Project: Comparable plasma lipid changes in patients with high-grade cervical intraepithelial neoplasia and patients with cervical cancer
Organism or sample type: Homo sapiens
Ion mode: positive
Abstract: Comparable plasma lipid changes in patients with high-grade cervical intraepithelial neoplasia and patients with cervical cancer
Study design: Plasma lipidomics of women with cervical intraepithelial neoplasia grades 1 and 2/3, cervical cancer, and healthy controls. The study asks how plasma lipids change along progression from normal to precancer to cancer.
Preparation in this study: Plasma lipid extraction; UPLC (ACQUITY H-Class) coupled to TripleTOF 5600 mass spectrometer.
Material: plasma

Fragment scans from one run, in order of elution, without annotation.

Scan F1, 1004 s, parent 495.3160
    413.2526   304
    413.2612   696
    413.2698   450
    413.2756   500
    413.2813   353
    437.2584   999
    437.2673   754
    437.2791   696
    495.3141   646

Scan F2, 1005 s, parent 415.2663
    58.8883   54
    415.2601   386
    415.2688   999

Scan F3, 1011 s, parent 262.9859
    104.9912   109
    132.1404   168
    245.2204   109
    262.9855   999

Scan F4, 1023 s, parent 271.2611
    57.0338   47
    271.2613   999

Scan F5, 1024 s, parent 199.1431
    98.9752   319
    111.1167   422
    157.9719   319
    158.0092   731
    158.0127   999
    158.0181   680
    199.1402   845

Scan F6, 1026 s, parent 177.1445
    59.0510   422
    101.0905   160
    101.0933   366
    101.0990   366
    117.0912   160
    119.0255   103
    149.0225   160
    159.1424   160
    177.1436   474
    177.1474   999

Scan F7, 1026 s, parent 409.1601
    59.0673   81
    268.9930   81
    305.0527   81
    351.1760   166
    392.2888   81
    409.1589   999

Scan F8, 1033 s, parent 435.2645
    59.0631   92
    138.0042   92
    179.0236   234
    435.2608   802
    435.2697   999

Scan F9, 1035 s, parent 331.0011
    98.9850   290
    174.9896   209
    176.9876   186
    249.0074   116
    252.9895   163
    252.9940   337
    253.0030   186
    254.9936   209
    330.9970   709
    331.0022   999

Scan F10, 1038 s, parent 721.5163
    721.3796   353
    721.3872   304
    721.3986   304
    721.4100   255
    721.4479   255
    721.4859   500
    721.4973   901
    721.5087   999
    721.5162   646
    721.5352   353

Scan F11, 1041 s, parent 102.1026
    58.0670   232
    60.0463   999
    60.0836   774
    72.0828   117
    74.0951   310
    74.0988   502

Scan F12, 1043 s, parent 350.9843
    186.9931   337
    268.9903   337
    269.0088   337
    350.9796   662
    350.9849   999

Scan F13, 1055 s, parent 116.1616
    72.0793   42
    72.0841   66
    74.0989   999

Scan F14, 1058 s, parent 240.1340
    127.0899   201
    179.0178   98
    180.0154   98
    180.0268   152
    180.0382   201
    180.9664   98
    180.9797   201
    240.1341   999

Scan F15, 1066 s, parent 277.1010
    219.0000   297
    277.1011   999

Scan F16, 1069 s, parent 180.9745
    122.9684   375
    122.9747   334
    122.9778   334
    139.9964   999
    163.9986   375
    180.9779   416

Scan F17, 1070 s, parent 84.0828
    56.0639   61
    84.0821   999

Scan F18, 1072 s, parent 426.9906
    262.9765   250
    344.9708   250
    344.9761   651
    344.9839   798
    344.9892   798
    345.0102   201
    426.9880   999

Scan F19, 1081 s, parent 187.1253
    56.0535   54
    88.0191   109
    128.0939   109
    145.0905   223
    145.0957   168
    145.0991   445
    169.9649   109
    187.1248   999

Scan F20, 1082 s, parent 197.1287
    62.9808   49
    113.0298   152
    113.0343   201
    113.0373   152
    155.0783   250
    155.0888   201
    197.1255   999
    197.1294   749

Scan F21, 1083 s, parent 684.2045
    199.0444   69
    207.0346   69
    341.0223   139
    429.0898   139
    430.7948   69
    434.8836   69
    467.4184   69
    507.7939   69
    520.0483   69
    684.2034   999

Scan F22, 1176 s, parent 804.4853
    680.7159   115
    680.8597   115
    760.7694   49
    760.9097   49
    760.9604   49
    773.2242   49
    773.7115   49
    804.4771   672
    804.4851   999
    804.4971   672
